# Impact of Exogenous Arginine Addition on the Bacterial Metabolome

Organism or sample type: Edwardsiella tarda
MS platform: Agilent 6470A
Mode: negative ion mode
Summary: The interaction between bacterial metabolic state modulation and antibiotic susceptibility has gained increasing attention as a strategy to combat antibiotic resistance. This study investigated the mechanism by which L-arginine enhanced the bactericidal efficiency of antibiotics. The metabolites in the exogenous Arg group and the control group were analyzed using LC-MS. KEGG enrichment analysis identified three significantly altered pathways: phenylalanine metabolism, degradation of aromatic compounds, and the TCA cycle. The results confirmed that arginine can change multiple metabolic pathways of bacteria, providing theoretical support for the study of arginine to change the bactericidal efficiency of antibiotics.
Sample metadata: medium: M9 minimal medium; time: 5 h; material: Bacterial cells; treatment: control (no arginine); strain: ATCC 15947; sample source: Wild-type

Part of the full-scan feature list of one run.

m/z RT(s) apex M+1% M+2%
306.884 11 1.3e6 - -
512.707 11 1.3e6 36 -
393.785 11 1.1e6 - -
349.887 11 1.0e6 - -
264.874 11 8.9e5 - -
308.899 11 7.8e5 - -
353.856 11 6.5e5 - -
212.878 11 6.5e5 - -
570.713 11 5.6e5 - -
395.780 12 5.6e6 - -
278.853 12 5.4e6 - -
424.783 12 4.0e6 19 -
468.809 12 3.1e6 - -
279.861 12 2.7e6 - -
324.858 12 2.6e6 - -
439.806 12 2.2e6 20 -
541.710 12 2.2e6 - -
176.857 12 1.8e6 - -
396.789 12 1.8e6 - -
365.861 12 1.7e6 - -
310.879 12 1.7e6 - -
441.786 12 1.6e6 - -
469.780 12 1.5e6 - -
366.905 12 1.5e6 - -
367.785 12 1.4e6 - -
513.807 12 1.0e6 - -
337.902 12 1.0e6 - -
413.791 12 9.1e5 - -
422.788 12 8.2e5 - -
265.882 12 8.0e5 - -
277.882 12 7.9e5 - -
381.801 12 7.8e5 - -
585.738 12 7.3e5 - -
454.830 12 7.0e5 - -
556.736 12 6.6e5 - -
512.836 12 6.5e5 - -
276.857 12 6.4e5 - -
452.816 12 6.4e5 - -
408.809 12 6.1e5 - -
483.833 12 5.8e5 - -
206.868 12 5.6e5 - -
248.863 12 7.0e5 - -
304.856 12 5.9e5 - -
235.045 13 1.1e6 - -
295.067 13 9.0e5 - -
265.056 15 2.7e6 - -
197.928 15 8.4e5 - -
239.077 15 6.4e5 - -
390.866 15 6.3e5 - -
251.040 15 5.8e5 - -
435.773 15 5.6e5 - -
151.940 15 2.6e6 - -
161.947 15 2.4e6 - -
263.888 15 1.7e6 - -
291.882 15 1.4e6 - -
140.985 15 9.4e5 - -
208.934 15 8.3e5 - -
293.051 15 6.8e5 - -
339.876 15 6.6e5 - -
311.833 15 6.0e5 - -
295.876 15 5.6e5 - -
253.217 16 1.4e6 - -
146.023 17 7.2e5 - -
100.987 20 5.9e5 - -
217.035 20 8.0e5 - -
112.015 21 3.3e6 - -
138.018 21 2.4e6 - -
175.023 21 1.4e6 - -
158.021 21 1.1e6 - -
203.019 21 6.2e5 - -
128.034 21 4.7e6 6 -
115.002 21 3.7e6 5 -
187.024 21 3.2e6 - -
169.013 21 2.9e6 - -
145.049 21 2.8e6 7 -
185.008 21 1.1e6 - -
128.010 21 1.0e6 - -
199.024 21 8.5e5 - -
130.021 21 7.4e5 - -
160.036 21 6.8e5 - -
144.029 21 6.3e5 - -
116.010 22 3.8e6 5 -
125.995 22 2.7e6 - -
186.052 22 1.1e6 - -
141.091 22 8.0e5 - -
112.039 23 1.5e6 - -
173.008 23 8.9e5 - -
110.000 23 8.0e5 - -
126.055 23 7.0e5 - -
188.032 23 6.8e5 - -
172.037 24 1.3e6 - -
124.987 24 6.6e5 - -
114.055 24 6.4e5 - -
174.052 24 5.9e5 - -
112.987 24 4.9e6 6 -
124.015 24 1.8e6 - -
156.042 24 1.8e6 - -
129.091 24 1.1e6 - -
113.994 24 1.0e6 - -
238.069 24 9.8e5 - -
